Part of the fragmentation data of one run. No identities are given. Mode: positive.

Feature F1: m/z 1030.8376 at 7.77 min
| m/z | rel. int. |
|---|---|
| 304.3502 | 6 |
| 495.2673 | 57 |
| 551.3290 | 100 |
| 607.3902 | 68 |
| 629.7139 | 4 |
| 632.5898 | 4 |
| 663.4526 | 33 |

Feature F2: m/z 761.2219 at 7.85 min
| m/z | rel. int. |
|---|---|
| 91.0577 | 6 |
| 210.8040 | 21 |
| 210.8289 | 51 |
| 216.9228 | 58 |
| 226.9515 | 100 |
| 232.9605 | 6 |
| 242.0317 | 6 |
| 299.0627 | 11 |
| 300.0621 | 12 |
| 301.0610 | 6 |
| 301.1158 | 6 |
| 304.3241 | 7 |
| 304.3615 | 10 |
| 352.8972 | 24 |

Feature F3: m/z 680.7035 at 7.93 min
| m/z | rel. int. |
|---|---|
| 88.1122 | 100 |
| 232.9496 | 2 |
| 289.0844 | 2 |
| 304.3396 | 11 |
| 474.8583 | 2 |
| 551.3276 | 4 |
| 607.3889 | 2 |

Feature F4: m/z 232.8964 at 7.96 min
| m/z | rel. int. |
|---|---|
| 96.9219 | 100 |
| 106.9508 | 6 |
| 174.0766 | 3 |
| 174.0923 | 5 |
| 210.9979 | 21 |
| 216.0998 | 3 |

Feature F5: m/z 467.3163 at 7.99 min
| m/z | rel. int. |
|---|---|
| 107.0855 | 8 |
| 175.1487 | 5 |
| 197.0810 | 100 |
| 304.3445 | 7 |
| 467.3145 | 21 |

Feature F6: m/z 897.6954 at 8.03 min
| m/z | rel. int. |
|---|---|
| 118.1064 | 5 |
| 130.8711 | 5 |
| 304.3424 | 7 |
| 597.4881 | 12 |
| 617.4510 | 10 |
| 619.4688 | 32 |
| 897.6883 | 100 |

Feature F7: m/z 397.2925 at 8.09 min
| m/z | rel. int. |
|---|---|
| 155.0320 | 4 |
| 173.0423 | 100 |
| 191.0530 | 32 |
| 285.1673 | 52 |
| 289.9737 | 2 |
| 303.1786 | 31 |
| 304.3421 | 13 |
| 397.2924 | 27 |

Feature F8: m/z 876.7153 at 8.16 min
| m/z | rel. int. |
|---|---|
| 84.0948 | 1 |
| 209.1625 | 1 |
| 289.7985 | 2 |
| 304.3391 | 11 |
| 573.4916 | 3 |
| 574.4938 | 9 |
| 584.6566 | 2 |
| 595.4763 | 6 |
| 596.4753 | 14 |
| 598.4966 | 2 |
| 600.5065 | 3 |
| 621.4903 | 3 |
| 622.4908 | 9 |
| 876.7146 | 100 |

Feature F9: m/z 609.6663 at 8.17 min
| m/z | rel. int. |
|---|---|
| 88.1121 | 100 |
| 88.9511 | 4 |
| 304.3350 | 9 |
| 368.7705 | 4 |

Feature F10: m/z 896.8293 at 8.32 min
| m/z | rel. int. |
|---|---|
| 69.8948 | 3 |
| 83.0491 | 15 |
| 304.3582 | 22 |
| 385.3340 | 4 |
| 595.5317 | 44 |
| 623.5607 | 100 |
| 651.5900 | 5 |
| 749.8858 | 5 |
| 786.1572 | 4 |
| 861.7789 | 17 |

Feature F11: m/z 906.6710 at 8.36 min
| m/z | rel. int. |
|---|---|
| 112.8956 | 7 |
| 209.8134 | 8 |
| 210.7675 | 100 |
| 304.3260 | 8 |
| 304.3602 | 13 |
| 601.5248 | 9 |
| 623.4958 | 25 |
| 624.5023 | 43 |
| 626.5137 | 10 |

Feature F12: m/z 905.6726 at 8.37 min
| m/z | rel. int. |
|---|---|
| 74.0967 | 5 |
| 97.9196 | 2 |
| 109.1014 | 2 |
| 178.2201 | 2 |
| 265.2524 | 3 |
| 304.3314 | 10 |
| 304.3734 | 4 |
| 601.5201 | 50 |
| 603.5365 | 31 |
| 623.5024 | 100 |
| 623.6212 | 3 |
| 625.5181 | 48 |

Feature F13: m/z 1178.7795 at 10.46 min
| m/z | rel. int. |
|---|---|
| 90.9770 | 3 |
| 158.9643 | 8 |
| 226.9512 | 50 |
| 294.9392 | 9 |
| 362.9261 | 79 |
| 430.4674 | 2 |
| 430.8467 | 3 |
| 430.9140 | 100 |
| 498.9020 | 25 |
| 566.8891 | 14 |
| 634.8750 | 3 |
| 702.8592 | 2 |
| 770.8633 | 3 |
| 914.5211 | 2 |

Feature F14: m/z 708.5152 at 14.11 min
| m/z | rel. int. |
|---|---|
| 495.2665 | 57 |
| 551.3291 | 100 |
| 607.3916 | 74 |
| 663.4542 | 20 |

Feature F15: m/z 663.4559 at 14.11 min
| m/z | rel. int. |
|---|---|
| 74.0103 | 6 |
| 210.9355 | 84 |
| 304.3350 | 14 |
| 304.3699 | 8 |
| 439.1996 | 8 |
| 495.2661 | 100 |
| 502.9250 | 6 |
| 522.8730 | 6 |
| 551.3298 | 75 |
| 607.3902 | 11 |

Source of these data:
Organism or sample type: Komagataella phaffii
Instrument: Q Exactive HF
Study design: Lipidomics of the yeast Komagataella phaffii was used as a benchmark material to validate lipid class quantification. Six replicate data-dependent runs were acquired with two-dimensional HILIC and reverse-phase LC-MS/MS in positive ion mode. There are no experimental groups to compare.
Method: 2D HILIC-RP LC-MS/MS, positive mode, Q Exactive HF, data-dependent
Material: yeast cells lipid extract
Title: Komagataella phaffii lipids 2D RP HILIC
Accession: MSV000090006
